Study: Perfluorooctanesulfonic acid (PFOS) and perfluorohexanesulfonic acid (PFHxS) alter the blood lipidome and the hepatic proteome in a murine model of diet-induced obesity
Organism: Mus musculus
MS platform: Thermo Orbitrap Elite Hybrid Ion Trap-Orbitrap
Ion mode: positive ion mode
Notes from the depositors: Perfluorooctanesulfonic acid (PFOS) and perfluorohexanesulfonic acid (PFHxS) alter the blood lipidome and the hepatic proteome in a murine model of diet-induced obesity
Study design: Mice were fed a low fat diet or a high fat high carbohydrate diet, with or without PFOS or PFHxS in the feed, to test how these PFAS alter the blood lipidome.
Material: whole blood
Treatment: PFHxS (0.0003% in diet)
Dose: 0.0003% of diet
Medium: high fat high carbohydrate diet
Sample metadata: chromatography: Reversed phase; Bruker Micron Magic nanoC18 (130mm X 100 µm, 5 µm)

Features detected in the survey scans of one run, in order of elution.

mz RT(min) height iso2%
577.101 34.93 2.6e3 -
538.148 34.93 1.8e3 -
791.474 34.93 1.4e3 -
786.519 34.93 1.4e3 -
925.269 34.93 9.4e2 -
846.547 34.93 9.1e2 -
621.094 34.93 8.4e2 -
579.122 34.93 7.6e2 -
704.191 34.98 1.2e3 -
628.192 35.05 8.9e3 -
556.172 35.05 8.0e3 -
492.051 35.05 3.8e3 -
439.230 35.05 2.0e3 -
437.235 35.05 1.3e3 -
491.085 35.05 1.3e3 -
369.125 35.05 1.2e3 -
558.170 35.05 1.1e3 -
393.243 35.05 1.1e3 -
384.329 35.05 1.0e3 -
532.113 35.10 4.0e3 -
405.261 35.10 1.9e3 -
367.245 35.10 1.8e3 -
678.477 35.10 1.4e3 -
634.451 35.10 1.4e3 -
631.191 35.10 1.3e3 -
649.884 35.10 1.2e3 -
674.406 35.10 1.2e3 -
835.500 35.10 1.1e3 -
630.380 35.10 1.0e3 -
525.287 35.10 9.1e2 -
419.277 35.17 2.4e3 -
453.245 35.17 1.7e3 -
432.885 35.17 1.7e3 -
696.419 35.17 1.2e3 -
470.099 35.17 1.1e3 -
413.007 35.17 1.1e3 -
481.262 35.17 1.1e3 -
674.375 35.17 1.1e3 -
693.911 35.17 9.5e2 -
517.101 35.17 9.1e2 -
638.893 35.17 8.6e2 -
518.323 35.21 4.1e3 -
671.897 35.21 1.1e3 -
455.313 35.21 9.3e2 -
998.287 35.21 9.1e2 -
391.284 35.21 9.0e2 -
507.065 35.21 8.1e2 -
575.103 35.23 7.4e3 -
398.067 35.23 4.2e3 -
500.312 35.23 3.9e3 -
507.328 35.23 1.7e3 -
393.210 35.23 1.7e3 -
502.292 35.23 1.4e3 -
353.070 35.23 1.3e3 -
558.316 35.23 1.2e3 -
649.122 35.23 1.1e3 -
615.369 35.23 1.1e3 -
391.246 35.25 2.9e3 -
722.503 35.25 1.5e3 -
534.317 35.25 1.4e3 -
431.261 35.25 1.2e3 -
590.425 35.25 1.0e3 -
369.336 35.25 1.0e3 -
387.235 35.25 1.0e3 -
549.056 35.25 1.0e3 -
550.312 35.29 2.4e3 -
551.107 35.33 4.8e3 -
573.088 35.33 4.4e3 -
360.066 35.33 1.3e3 -
387.289 35.33 1.2e3 -
369.012 35.33 1.0e3 -
597.132 35.33 9.7e2 -
497.342 35.33 9.6e2 -
727.459 35.33 9.4e2 -
874.574 35.33 8.9e2 -
457.082 35.33 8.3e2 -
395.352 35.33 7.9e2 -
389.230 35.39 1.6e3 -
639.406 35.39 1.3e3 -
403.175 35.43 1.4e3 -
461.287 35.43 1.3e3 -
381.225 35.43 9.0e2 -
621.416 35.47 1.9e3 -
353.194 35.49 2.2e3 -
427.118 35.49 1.9e3 -
448.099 35.49 9.4e2 -
814.630 35.49 7.6e2 -
403.139 35.54 7.6e3 -
384.098 35.54 7.4e3 -
596.135 35.54 1.3e3 -
383.330 35.54 1.1e3 -
443.083 35.54 1.0e3 -
405.961 35.54 9.2e2 -
443.233 35.58 8.0e3 -
359.101 35.58 6.0e3 -
381.084 35.58 2.7e3 -
385.292 35.58 1.6e3 -
551.354 35.58 1.4e3 -
427.089 35.58 1.3e3 -
407.204 35.58 1.1e3 -
397.097 35.58 9.0e2 -
479.332 35.64 2.8e3 -
361.234 35.64 2.6e3 -
397.275 35.64 2.2e3 -
399.006 35.64 1.6e3 -
585.374 35.64 1.1e3 -
417.039 35.72 4.4e3 -
532.113 35.72 4.0e3 -
439.088 35.72 1.5e3 -
443.112 35.72 1.4e3 -
505.348 35.72 1.1e3 -
639.087 35.72 9.0e2 -
445.313 35.72 8.5e2 -
435.271 35.75 2.4e3 -
595.380 35.75 1.5e3 -
493.312 35.75 1.1e3 -
547.111 35.75 1.0e3 -
783.184 35.75 1.0e3 -
459.096 35.75 9.0e2 -
429.217 35.85 4.2e3 -
784.583 35.85 3.1e3 -
832.238 35.85 3.0e3 -
433.090 35.85 1.1e3 -
782.186 35.85 1.1e3 -
858.582 35.85 7.6e2 -
647.358 35.88 3.0e3 -
691.385 35.88 2.7e3 -
735.410 35.88 2.4e3 -
603.332 35.88 2.1e3 -
730.456 35.88 1.5e3 -
697.360 35.88 1.3e3 -
609.307 35.88 1.2e3 -
741.386 35.88 9.6e2 -
520.338 35.88 9.4e2 -
779.437 35.94 2.0e3 -
653.333 35.94 1.8e3 -
433.256 35.94 1.6e3 -
477.282 35.94 1.1e3 -
382.208 35.99 2.1e3 -
414.215 36.03 1.3e4 8
358.248 36.03 1.3e4 -
768.536 36.03 1.1e4 -
751.509 36.03 7.3e3 -
421.317 36.03 4.2e3 -
414.206 36.03 3.1e3 -
376.764 36.03 1.4e3 -
477.379 36.03 1.4e3 -
431.261 36.03 1.2e3 -
528.197 36.03 9.4e2 -
383.215 36.03 9.2e2 -
376.547 36.07 1.2e3 -
376.731 36.07 1.2e3 -
383.080 36.13 1.3e4 -
350.987 36.13 1.1e4 -
352.985 36.13 2.5e3 -
419.240 36.13 1.8e3 -
464.207 36.13 1.6e3 -
391.246 36.13 1.4e3 -
389.230 36.13 1.4e3 -
385.077 36.13 1.2e3 -
522.354 36.18 2.1e3 -
834.236 36.18 1.8e3 -
772.547 36.18 1.6e3 -
502.328 36.18 1.5e3 -
544.338 36.18 1.5e3 -
659.395 36.18 1.2e3 -
391.209 36.18 1.2e3 -
497.343 36.18 1.2e3 -
478.329 36.25 1.2e4 -
399.021 36.25 6.8e3 -
504.344 36.25 3.6e3 -
830.551 36.25 2.7e3 -
485.360 36.25 2.4e3 -
608.390 36.25 2.2e3 -
703.422 36.25 1.7e3 -
377.230 36.25 1.6e3 -
1038.269 36.25 1.4e3 -
383.242 36.25 1.2e3 -
382.045 36.25 1.2e3 -
603.156 36.25 1.1e3 -
874.575 36.25 1.0e3 -
815.561 36.25 9.8e2 -
354.806 36.25 9.7e2 -
453.104 36.25 9.3e2 -
709.147 36.30 6.3e3 44
365.284 36.30 5.3e3 -
367.209 36.30 3.2e3 -
537.148 36.30 3.1e3 -
401.342 36.30 2.9e3 -
457.044 36.30 2.6e3 -
379.122 36.30 2.5e3 -
578.520 36.30 2.4e3 -
747.448 36.30 2.1e3 -
650.437 36.30 1.9e3 -
423.235 36.30 1.9e3 -
469.136 36.30 1.5e3 -
459.024 36.30 1.5e3 -
399.272 36.30 1.5e3 -
375.251 36.30 1.3e3 -
449.287 36.30 1.3e3 -
546.487 36.30 1.2e3 -
637.091 36.30 1.1e3 -
836.598 36.30 1.1e3 -
396.068 36.30 1.1e3 -
1073.305 36.30 1.1e3 -
476.056 36.30 1.0e3 -
858.583 36.30 1.0e3 -
445.313 36.30 9.1e2 -
390.111 36.30 8.8e2 -
623.154 36.35 4.0e3 -
398.041 36.35 1.7e3 -
809.569 36.35 1.5e3 -
636.422 36.35 1.5e3 -
373.219 36.35 1.4e3 -
375.214 36.35 1.4e3 -
406.350 36.35 1.4e3 -
470.086 36.35 1.3e3 -
367.321 36.35 1.2e3 -
353.267 36.35 1.1e3 -
542.323 36.35 1.1e3 -
746.603 36.35 8.9e2 -
496.339 36.42 3.4e3 -
383.149 36.42 2.6e3 -
833.238 36.42 2.5e3 -
1146.324 36.42 1.7e3 -
456.120 36.42 1.6e3 -
549.038 36.42 1.5e3 -
399.058 36.50 1.3e4 -
431.069 36.50 7.9e3 -
373.128 36.50 3.8e3 -
1037.268 36.50 1.4e3 -
532.375 36.50 1.2e3 -
365.265 36.50 1.2e3 -
594.375 36.50 1.0e3 -
366.288 36.50 9.5e2 -
582.910 36.55 9.1e3 -
367.332 36.55 3.9e3 -
395.352 36.55 1.3e3 -
492.034 36.55 1.0e3 -
425.149 36.60 3.4e3 -
459.232 36.60 2.8e3 -
846.547 36.66 1.2e3 -
393.262 36.66 8.7e2 -
448.217 36.71 3.5e3 -
473.057 36.71 2.3e3 -
567.066 36.71 1.7e3 -
509.166 36.71 1.3e3 -
1151.280 36.71 1.2e3 105
397.097 36.71 1.0e3 -
447.288 36.71 8.9e2 -
390.275 36.75 5.4e3 -
619.096 36.75 3.4e3 -
603.533 36.75 2.7e3 -
402.020 36.75 2.2e3 -
433.047 36.75 2.2e3 -
383.295 36.75 2.1e3 -
543.098 36.75 1.8e3 -
1148.323 36.75 1.7e3 -
383.026 36.75 1.5e3 -
834.583 36.75 1.3e3 -
538.349 36.75 1.3e3 -
856.568 36.75 1.2e3 -
531.026 36.75 1.1e3 -
576.104 36.75 1.1e3 -
527.158 36.75 1.0e3 -
840.572 36.75 9.8e2 -
473.040 36.77 9.8e3 23
367.209 36.77 8.5e3 -
475.055 36.77 3.1e3 -
525.178 36.77 2.5e3 -
365.229 36.77 2.3e3 -
659.285 36.77 1.9e3 -
412.257 36.77 1.9e3 -
597.132 36.77 1.1e3 -
641.066 36.77 1.0e3 -
400.248 36.80 7.1e3 -
530.139 36.80 2.0e3 -
605.548 36.80 1.8e3 -
623.409 36.80 1.6e3 -
393.101 36.80 1.3e3 -
453.104 36.80 1.1e3 -
397.078 36.85 1.0e4 18
577.517 36.85 6.0e3 -
487.279 36.85 4.1e3 -
387.272 36.85 3.1e3 -
395.063 36.85 2.8e3 -
756.551 36.85 1.6e3 -
443.083 36.85 1.5e3 -
381.298 36.85 1.4e3 -
831.554 36.85 1.4e3 -
733.555 36.85 1.1e3 -
739.649 36.85 1.0e3 -
367.070 36.85 9.8e2 -
712.145 36.85 9.7e2 -
379.246 36.85 9.4e2 -
622.076 36.85 8.7e2 -
508.366 36.87 3.5e3 -
425.110 36.87 2.1e3 -
471.060 36.91 1.2e4 -
381.261 36.91 7.9e3 -
526.376 36.91 3.9e3 -
441.104 36.91 2.5e3 -
638.126 36.91 2.4e3 -
805.553 36.91 2.3e3 -
505.334 36.91 2.0e3 -
1147.325 36.91 1.9e3 -
459.096 36.91 1.2e3 -
499.127 36.91 1.0e3 -
399.039 36.91 1.0e3 -
546.352 36.93 1.2e4 -
417.282 36.93 1.1e4 -
529.137 36.93 5.5e3 -
547.057 36.93 4.9e3 -
461.308 36.93 3.6e3 -
395.099 36.93 3.4e3 -
532.117 36.93 2.0e3 -
790.557 36.93 1.9e3 -
385.178 36.93 1.7e3 -
571.549 36.93 1.6e3 -
488.282 36.93 1.3e3 -
503.085 36.93 1.2e3 -
499.145 36.93 1.1e3 -
429.319 36.93 1.0e3 -
365.193 36.93 8.9e2 -
491.067 36.96 5.7e3 -
780.550 36.96 5.2e3 -
382.283 36.96 3.4e3 -
409.163 36.96 3.2e3 -
491.035 36.96 2.8e3 -
367.300 36.96 2.1e3 -
531.135 36.96 1.2e3 -
501.107 36.96 1.2e3 -
439.125 36.96 1.2e3 -
804.549 37.01 4.2e3 -
545.114 37.01 2.5e3 -
814.631 37.01 1.6e3 -
1149.323 37.01 1.4e3 -
399.308 37.01 1.4e3 -
507.065 37.01 1.4e3 -
533.114 37.01 1.1e3 -
365.265 37.01 1.1e3 -
420.030 37.01 1.0e3 -
434.082 37.01 8.6e2 -
570.545 37.07 4.4e3 -
369.336 37.07 1.8e3 -
409.329 37.07 1.3e3 -
425.128 37.07 1.2e3 -
606.552 37.07 9.1e2 -
392.293 37.13 4.6e3 -
547.355 37.13 3.4e3 -
400.057 37.13 3.0e3 -
631.191 37.13 1.1e3 -
788.615 37.19 9.6e3 -
457.099 37.19 5.9e3 -
808.584 37.19 5.2e3 -
622.406 37.19 4.6e3 -
785.588 37.19 3.7e3 -
774.599 37.19 3.0e3 -
364.261 37.19 2.8e3 -
848.563 37.19 1.7e3 -
397.096 37.19 1.4e3 -
517.101 37.19 1.3e3 -
812.541 37.19 1.3e3 -
469.313 37.19 1.2e3 -
725.555 37.19 1.2e3 -
595.380 37.19 1.1e3 -
353.268 37.19 1.1e3 -
637.147 37.19 1.1e3 -
369.990 37.19 9.8e2 -
639.105 37.19 8.2e2 -
565.069 37.26 7.5e3 -
753.611 37.26 3.2e3 -
808.565 37.26 3.1e3 -
704.576 37.26 2.6e3 -
550.385 37.26 1.4e3 -
433.090 37.26 1.3e3 -
858.583 37.26 1.2e3 -
621.094 37.26 1.1e3 -
800.615 37.26 9.2e2 -
734.568 37.32 6.9e3 -
369.125 37.32 1.6e3 -
517.065 37.32 1.3e3 -
423.148 37.32 1.1e3 -
733.556 37.32 1.1e3 -
746.605 37.32 1.0e3 -
499.127 37.32 9.7e2 -
620.096 37.37 1.7e3 -
389.251 37.37 1.6e3 -
369.261 37.37 1.4e3 -
798.562 37.37 1.2e3 -
836.599 37.37 8.7e2 -
373.044 37.37 8.2e2 -
407.147 37.40 1.0e4 -
738.645 37.40 1.9e3 -
374.102 37.40 1.6e3 -
395.117 37.40 1.4e3 -
502.290 37.40 1.3e3 -
455.349 37.40 1.3e3 -
655.314 37.40 1.2e3 -
456.121 37.40 1.1e3 -
